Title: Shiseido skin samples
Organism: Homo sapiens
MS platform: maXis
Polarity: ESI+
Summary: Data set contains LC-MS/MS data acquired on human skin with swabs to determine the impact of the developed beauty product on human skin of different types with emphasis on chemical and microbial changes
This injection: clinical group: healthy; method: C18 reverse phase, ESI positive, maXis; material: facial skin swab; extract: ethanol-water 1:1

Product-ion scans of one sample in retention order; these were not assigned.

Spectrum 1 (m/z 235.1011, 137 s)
113.0383 31
145.0504 30
152.9496 21
154.0556 51
160.0527 79
163.0036 24
165.0404 20
166.9299 23
167.0642 79
168.0555 25
175.0254 23
182.0682 141
189.0791 81
191.0734 49
193.0388 42
198.9329 36
204.0825 95
209.0710 35
213.0831 47
216.9417 57
219.0547 71
235.1012 999

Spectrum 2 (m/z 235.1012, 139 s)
134.8518 30
138.0455 50
147.0454 34
149.0143 31
155.0579 31
157.9249 46
160.0553 180
167.0599 81
182.0730 181
183.0745 49
188.9730 41
193.0342 30
198.9304 124
199.9370 25
204.0821 98
213.0877 46
216.9366 57
217.0389 35
217.0822 26
218.9360 47
221.9491 36
235.1012 999

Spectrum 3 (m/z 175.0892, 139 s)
89.0623 63
123.0559 99
131.0618 259
132.0598 141
133.0950 58
134.9867 57
135.9767 105
143.9748 97
149.0477 77
153.0766 170
154.0764 82
155.9935 28
156.9726 132
159.0766 78
163.9551 89
165.0639 100
173.0663 64
175.0903 999

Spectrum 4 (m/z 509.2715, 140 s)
183.0772 999
346.1744 106
346.6762 101
507.4948 55

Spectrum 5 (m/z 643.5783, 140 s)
161.0648 111
183.0777 999

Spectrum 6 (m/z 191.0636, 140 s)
138.0322 271
144.0933 99
147.0358 204
156.9622 188
162.0074 208
170.9652 186
173.9996 94
174.9687 143
179.0147 264
180.9447 244
181.0392 164
191.0607 999

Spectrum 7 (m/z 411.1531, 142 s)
189.0565 95
204.0838 62
207.0582 147
233.0720 91
277.0957 171
314.0021 93
314.8511 91
321.1119 65
323.8636 139
331.0376 98
332.8632 100
334.2430 61
334.8400 94
339.8948 71
351.2359 62
353.8361 68
365.1482 999
366.1585 287
375.8506 69
384.1107 79
390.9105 67
408.9193 71

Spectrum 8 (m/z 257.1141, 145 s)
145.0502 17
160.0550 57
167.0673 97
169.0617 10
175.0294 25
177.1173 11
182.0688 98
189.0751 112
191.0747 12
204.0841 221
205.0383 13
205.0833 28
213.0854 25
217.0021 12
219.0530 17
225.0695 11
226.0987 24
227.0650 11
234.9444 18
235.1007 35
239.1458 31
257.1143 999

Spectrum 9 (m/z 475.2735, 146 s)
101.0611 90
101.0813 40
133.0842 113
145.0851 187
163.1023 45
189.1075 41
207.1367 47
226.8962 39
251.1812 47
296.1843 51
308.3600 53
325.1850 37
369.2097 56
372.8552 48
374.8102 41
391.3541 40
409.9085 48
422.1754 48
436.8410 51
446.8559 51
451.3177 50
475.2744 999

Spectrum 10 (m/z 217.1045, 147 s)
151.0355 289
153.9956 277
155.0654 193
158.9425 311
170.9366 296
181.9358 135
191.0511 274
194.9427 73
217.1062 999

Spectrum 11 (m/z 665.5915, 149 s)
205.0905 999
277.0966 48
409.1730 114

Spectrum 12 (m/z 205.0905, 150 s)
139.0519 20
145.0199 8
161.0652 66
183.0778 175
189.0440 11
205.0910 999

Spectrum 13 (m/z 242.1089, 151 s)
145.0537 37
152.0616 29
154.0535 17
164.0440 21
167.0641 139
174.0705 58
175.0273 26
176.0670 19
177.0514 18
177.0689 18
186.8938 20
189.0591 21
189.0793 58
190.0767 20
198.0864 55
211.0907 34
217.9740 17
220.0948 71
221.1025 25
230.9288 18
233.0711 17
242.1098 999

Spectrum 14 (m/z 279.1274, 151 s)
160.0563 18
167.0639 67
168.0640 15
174.0853 16
176.0649 14
181.0555 15
182.0699 100
189.0424 16
189.0782 44
204.0829 157
211.0912 19
219.0534 16
226.0965 106
233.1006 14
236.0112 13
236.9520 13
237.0629 40
251.0829 25
257.1148 54
269.9168 38
277.0953 14
279.1274 999

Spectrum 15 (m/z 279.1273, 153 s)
152.0804 22
154.0570 69
167.0637 55
182.0707 101
185.9014 25
189.0822 40
204.0822 244
207.0523 58
211.0929 42
217.9442 21
219.0569 30
226.0948 160
233.0666 33
234.0649 27
235.0996 25
239.9367 21
242.9022 26
251.0802 36
257.1103 53
263.0811 31
277.0926 25
279.1284 999

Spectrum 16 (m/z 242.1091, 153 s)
109.0963 30
137.0109 34
139.0536 48
141.0693 44
145.0525 157
153.0605 52
154.0562 36
157.0833 44
167.0649 405
168.0677 46
174.0742 29
175.9320 43
189.0788 134
200.0457 31
200.0611 37
207.0548 92
220.0962 127
221.1819 37
239.9885 25
240.2288 27
242.1104 999

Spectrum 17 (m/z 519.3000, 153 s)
95.0091 68
101.0580 102
119.0724 58
133.0867 119
145.0863 63
177.1102 59
195.1217 144
252.1482 59
254.9409 64
283.0567 52
313.1819 55
321.9286 69
330.9621 63
365.1686 52
378.9801 65
395.9050 61
433.9483 52
437.8738 61
496.1051 59
498.4959 150
507.5037 510
519.3005 999

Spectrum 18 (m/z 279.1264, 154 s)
133.0470 93
136.0271 88
166.0777 86
169.0449 112
175.0267 127
178.9303 95
189.0444 140
193.0630 98
195.0690 104
197.0243 81
214.1402 114
217.0921 112
218.9402 83
219.0698 77
232.9123 81
237.0731 269
248.9463 131
250.8836 79
251.0775 173
256.0703 95
260.9132 95
279.1281 999

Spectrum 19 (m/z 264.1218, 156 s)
139.0530 16
145.0516 21
170.9626 12
176.0694 15
189.0500 11
189.0775 34
192.0745 14
198.0845 51
205.0396 19
209.0667 11
211.0912 54
219.0535 32
220.0992 53
228.9970 13
233.9160 20
242.1120 109
244.1062 24
245.1489 10
251.0774 16
252.0889 22
253.0927 11
264.1214 999

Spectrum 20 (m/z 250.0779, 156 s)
85.0295 84
107.0516 82
115.9604 85
128.1534 102
173.9371 175
185.9011 134
191.0796 100
192.0495 119
193.0619 539
194.0614 154
194.9109 143
212.9170 97
220.1114 83
231.0196 110
231.9287 111
233.0748 91
234.9496 157
237.0324 143
239.9315 316
240.0682 103
248.1831 75
250.0741 999

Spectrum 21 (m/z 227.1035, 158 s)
110.0739 89
128.1491 109
151.0304 95
161.0621 180
183.0686 111
184.0806 83
184.9653 83
189.0433 179
192.0427 121
201.9380 149
205.0881 230
207.9597 66
208.9530 83
209.9806 91
227.1032 999

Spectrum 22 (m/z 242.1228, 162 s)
89.0560 426
129.0562 223
133.0883 256
147.0228 198
149.9820 205
167.0521 287
173.0691 218
174.9773 231
175.0891 266
176.0840 223
181.0340 284
193.0670 999
194.0716 205
197.1043 383
201.0442 282
203.9142 251
209.0712 216
217.0964 393
219.0851 535
230.9238 226
232.9343 223
242.1202 231

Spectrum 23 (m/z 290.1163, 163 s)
157.0809 999
158.1167 191
171.0470 275
176.0867 280
184.0497 323
185.9057 297
189.0454 198
193.0736 403
205.9195 222
207.0557 212
210.9196 142
219.0843 195
229.8833 166
230.9328 299
232.9309 232
234.9023 273
239.9402 265
250.9391 159
260.9607 384
268.0931 410
268.9308 241
279.9679 176

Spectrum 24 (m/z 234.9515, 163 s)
149.0132 47
165.0328 62
180.0393 57
181.0518 154
191.0605 107
193.9426 111
198.9324 149
199.0587 42
207.0499 95
209.0632 27
209.9221 51
211.9519 69
212.9603 51
216.9379 207
217.0687 68
217.9429 92
218.1265 56
219.0115 69
219.0651 79
234.9523 999

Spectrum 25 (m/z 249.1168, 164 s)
117.0890 11
143.0047 10
145.0164 41
155.9192 10
159.0770 11
161.0648 53
170.0709 11
183.0783 13
189.0419 15
196.0826 11
205.0317 15
205.0897 85
207.0549 32
219.0909 18
222.0033 13
227.1035 148
228.1072 42
233.0660 42
239.9362 12
242.0207 11
242.1238 19
249.1177 999

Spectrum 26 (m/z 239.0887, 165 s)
107.0854 111
133.0667 115
133.1278 173
151.0321 114
163.9964 191
182.9329 142
191.0633 177
191.9424 94
192.0389 113
192.0597 118
194.9034 46
195.1181 120
196.9726 84
204.8997 56
209.0638 52
212.9934 31
220.0570 158
221.0570 94
223.0662 84
223.1235 96
229.0177 148
239.0895 999

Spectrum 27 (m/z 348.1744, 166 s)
99.0440 85
145.0963 94
193.0752 74
193.1936 74
202.1041 105
216.1322 79
216.8874 74
254.8800 99
258.8966 85
259.1188 74
260.9983 85
274.9839 73
289.8924 90
293.1280 82
305.0950 79
308.9099 81
310.9537 90
324.6643 103
330.8761 92
331.8036 90
332.3921 83
348.1764 999

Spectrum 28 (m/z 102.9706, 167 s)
79.0163 281
84.9602 914
88.0248 369
97.0269 999
102.9699 446

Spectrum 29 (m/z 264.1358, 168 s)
107.0720 485
111.0468 558
133.0837 383
147.0532 543
149.0430 616
150.0393 412
167.0491 364
175.0515 364
193.0619 999
207.0466 320
210.1257 582
217.0775 262
218.9399 432
219.0847 563
234.0699 306
240.9900 514
241.1314 519
243.1306 640
247.0274 437
248.0187 301
261.1166 883
262.1360 893

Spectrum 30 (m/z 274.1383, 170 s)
116.9894 286
173.0302 199
193.0694 280
197.0033 276
198.9260 492
200.1050 342
220.0928 230
222.9450 304
228.1503 293
231.9257 363
234.9593 803
236.9524 419
248.9517 458
250.9400 220
252.9632 824
253.8187 178
255.0461 999
255.0791 269
256.0455 241
256.9249 276
257.9645 321
264.1011 328

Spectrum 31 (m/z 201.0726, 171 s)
126.0408 19
126.9707 88
158.9612 65
168.0880 55
173.9326 48
176.9765 10
177.9780 76
184.9718 225
201.0746 999

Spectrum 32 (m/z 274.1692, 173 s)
89.0591 999
90.0624 71
107.0720 80
124.0826 82
133.0855 678
134.0895 114
177.1125 600
178.1135 91
195.1283 81
198.9379 100
221.1365 305
223.0615 73
234.9497 288
236.9487 88
240.9527 80
241.0751 93
241.1455 72
245.0323 99
252.9622 153
267.7830 75
272.1217 88
274.1653 140

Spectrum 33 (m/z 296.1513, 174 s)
98.9725 24
105.0098 24
133.0544 29
133.0896 29
166.9998 24
174.0699 27
177.1199 22
179.1167 26
193.0728 30
205.0684 28
220.1092 31
221.0316 23
235.0853 31
238.0545 30
240.0457 26
248.9418 41
251.0815 27
254.0546 25
273.1203 22
286.1473 27
294.1448 128
296.1523 999

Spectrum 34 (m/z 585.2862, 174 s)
254.0539 41
271.1308 56
279.0738 51
315.3430 41
326.8044 63
331.0368 45
382.1069 41
382.8465 46
390.3508 44
435.2630 54
437.8043 45
459.1115 72
525.2849 52
526.2815 53
548.0272 41
563.2655 43
565.9797 46
566.7663 57
566.8159 72
567.8129 67
583.2964 417
585.2879 999

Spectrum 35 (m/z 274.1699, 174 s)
138.9594 284
158.9274 256
181.0485 230
186.0070 196
192.9989 297
197.9113 261
198.9256 395
201.1298 196
204.9167 225
207.0334 196
208.8834 256
212.0770 176
212.9236 225
234.9539 999
234.9808 227
239.9085 328
250.9336 496
253.0797 186
254.0997 263
254.9612 219
261.1752 289
274.1731 232

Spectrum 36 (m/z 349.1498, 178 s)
189.0431 60
207.0547 96
233.0679 104
234.0806 63
251.0795 118
277.0963 74
321.1245 45
322.1269 51
326.1475 999
327.1530 157
349.1501 117

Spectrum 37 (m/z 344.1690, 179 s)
95.0841 65
114.0543 46
163.0699 46
254.1388 999
255.1395 227
326.1583 94
344.1700 352

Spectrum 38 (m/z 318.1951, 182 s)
87.0395 53
89.0604 999
97.1049 54
102.0683 78
133.0856 907
134.9945 55
136.0912 65
146.0943 71
149.0369 59
156.1027 59
164.1027 59
167.0669 73
177.1121 544
218.0234 58
221.1389 129
223.9952 52
224.0690 75
253.9167 63
260.0933 61
270.8825 56
291.8891 80
297.0927 97

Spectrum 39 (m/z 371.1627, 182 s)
174.0736 52
189.0438 247
191.1573 46
199.0533 44
203.0652 56
207.0541 114
233.0676 116
244.1312 52
251.0831 69
253.0871 46
259.0794 56
277.0952 250
284.1360 47
303.1133 57
305.1335 47
321.1169 87
326.1541 125
337.1659 110
342.2938 45
348.1613 999
348.6609 208
349.1732 60

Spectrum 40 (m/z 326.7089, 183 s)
89.0612 999
107.0674 124
109.0053 99
133.0874 236
135.0894 95
175.1006 100
177.1093 98
201.1106 105
210.1184 140
215.8876 118
221.1392 284
233.0545 120
234.8620 123
283.1823 191
289.1799 105
291.0851 163
292.8990 108
309.2036 98
310.0550 100
310.8987 161
325.1054 95
325.1918 165

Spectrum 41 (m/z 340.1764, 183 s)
89.0571 71
107.0858 104
205.1560 74
221.9250 82
224.8920 66
255.8882 100
263.8823 146
269.9168 83
276.9223 94
290.8813 89
293.8667 94
304.9736 99
311.1949 101
311.8688 74
311.9407 69
313.0437 72
320.9785 95
328.9352 89
329.8793 106
329.9677 87
331.9005 85
340.1782 999

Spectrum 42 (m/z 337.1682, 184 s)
89.0284 380
89.0590 802
133.0894 999
177.1068 376
183.0828 546
225.8471 385
239.0729 454
256.9071 458
263.9513 367
274.8972 394
277.2226 481
295.8851 440
298.0575 422
299.7673 454
308.9076 853
310.9179 477
318.9053 472
319.0052 399
319.0817 385
321.1272 486
331.2126 440
331.8889 481

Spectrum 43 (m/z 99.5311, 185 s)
79.0188 999
79.0393 469
96.0084 655

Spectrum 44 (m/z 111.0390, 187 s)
82.9975 668
88.0210 393
93.9452 383
96.0074 347
97.0271 999

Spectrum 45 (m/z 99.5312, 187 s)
78.9999 126
79.0167 854
80.9885 281
87.0053 309
88.0212 309
97.0060 268
97.0290 999

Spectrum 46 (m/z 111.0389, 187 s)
78.9056 756
87.0042 518
91.0238 818
97.0285 824
100.0349 999
100.0932 481
109.0339 94

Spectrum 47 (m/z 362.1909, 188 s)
89.0602 849
90.0623 78
102.0694 77
124.0818 52
131.0695 53
133.0866 999
134.0908 98
155.0988 85
164.1104 49
177.1120 556
199.1194 66
221.1377 206
239.1478 47
283.1755 71

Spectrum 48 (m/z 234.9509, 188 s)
133.0157 62
173.0854 68
181.0316 10
188.9827 66
189.0430 71
190.0824 53
191.0555 72
198.9281 112
199.9329 65
207.0503 137
209.0709 28
216.9440 58
219.0555 152
222.0017 54
224.0907 94
225.0616 60
233.0932 77
234.9515 999

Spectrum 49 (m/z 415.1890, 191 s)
145.0174 86
158.0869 64
163.0318 59
207.0574 97
225.0588 59
233.0703 356
251.0813 300
277.0947 107
342.8538 82
361.1736 97
368.8795 111
370.1733 107
381.1989 180
381.6975 91
382.1988 71
384.2068 134
392.1892 999
392.6862 355
393.1861 80
394.1881 72
405.8655 59
412.6965 62

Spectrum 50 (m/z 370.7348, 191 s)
89.0606 999
133.0833 578
161.0690 226
166.0839 274
177.1142 532
178.1084 226
186.1717 231
194.1484 226
194.9461 320
202.9601 357
221.1405 462
232.1329 231
234.8645 199
283.1720 279
314.8581 271
315.0711 271
327.1917 266
336.8920 196
338.3954 293
347.9034 193
354.8842 196
361.2127 207

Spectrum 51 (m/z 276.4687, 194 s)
174.0702 197
181.0001 299
189.0410 304
194.9099 281
215.0548 188
218.0898 299
227.1057 203
230.9293 210
232.0632 286
233.0385 221
233.0712 999
234.9505 290
239.9312 297
248.9789 185
251.0779 416
252.9415 219
257.0547 230
260.9129 192
267.0005 192
271.1331 273
271.2118 219
274.9514 210

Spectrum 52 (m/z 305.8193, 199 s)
133.0873 12
161.0670 25
174.0719 26
187.0266 14
189.0428 65
196.0863 38
207.0554 55
218.0972 47
219.0757 10
225.0697 16
227.1010 17
233.0685 115
235.0710 11
240.1114 57
249.1174 18
251.0798 96
259.0815 20
262.1254 59
271.1313 18
277.0937 73
284.1365 16
305.8191 999

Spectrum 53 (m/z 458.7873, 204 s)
89.0832 361
89.1018 179
133.1202 999
156.1159 173
164.1469 207
166.1105 179
168.0753 182
168.1528 207
177.1549 352
243.1821 236
243.7220 216
252.0037 179
262.9767 220
276.2325 225
283.2506 281
341.9354 357
374.9152 209
395.9059 209
404.0872 257
428.3887 238
436.3279 232
450.8896 193

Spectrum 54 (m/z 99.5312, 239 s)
79.0182 651
80.9913 170
82.0140 97
88.0227 999
90.9485 96
97.0298 410

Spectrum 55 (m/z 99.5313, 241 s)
79.0775 94
88.0218 875
90.0176 369
97.0280 999

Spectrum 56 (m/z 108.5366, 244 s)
79.0177 377
87.0015 616
88.0242 999
96.0114 459
98.0152 597
106.9999 201

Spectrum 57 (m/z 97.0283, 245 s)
97.0058 999
97.0417 317
97.2680 87

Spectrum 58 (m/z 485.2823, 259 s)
103.0787 309
117.0918 210
133.0882 146
147.1021 255
188.0855 100
195.1160 115
213.7919 104
239.1499 100
247.0830 120
251.0788 129
337.1943 130
351.8831 135
368.8850 144
397.3700 93
422.1882 97
428.8611 180
446.8560 108
466.9142 115
482.2722 235
482.7733 195
482.8880 98
485.2800 999

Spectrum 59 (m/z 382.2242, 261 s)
103.0748 61
107.0793 29
147.1051 49
178.1189 30
180.1009 49
181.0372 29
191.1263 35
224.1318 29
253.1295 28
265.1656 26
305.1210 27
326.1671 30
330.1977 27
345.7755 26
349.2089 27
359.2127 27
362.3573 34
364.1749 31
379.7119 93
380.2199 47
380.7077 29
382.2262 999

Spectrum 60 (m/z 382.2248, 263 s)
89.0598 70
125.0893 100
136.1208 69
147.1014 122
150.1051 73
155.1205 70
204.0971 80
207.0345 73
211.1060 76
217.8976 84
231.1030 72
271.1179 69
280.1120 101
281.1942 105
308.9142 73
309.8650 82
323.6648 130
337.9965 86
343.1497 104
379.7297 206
380.2253 83
382.2272 999
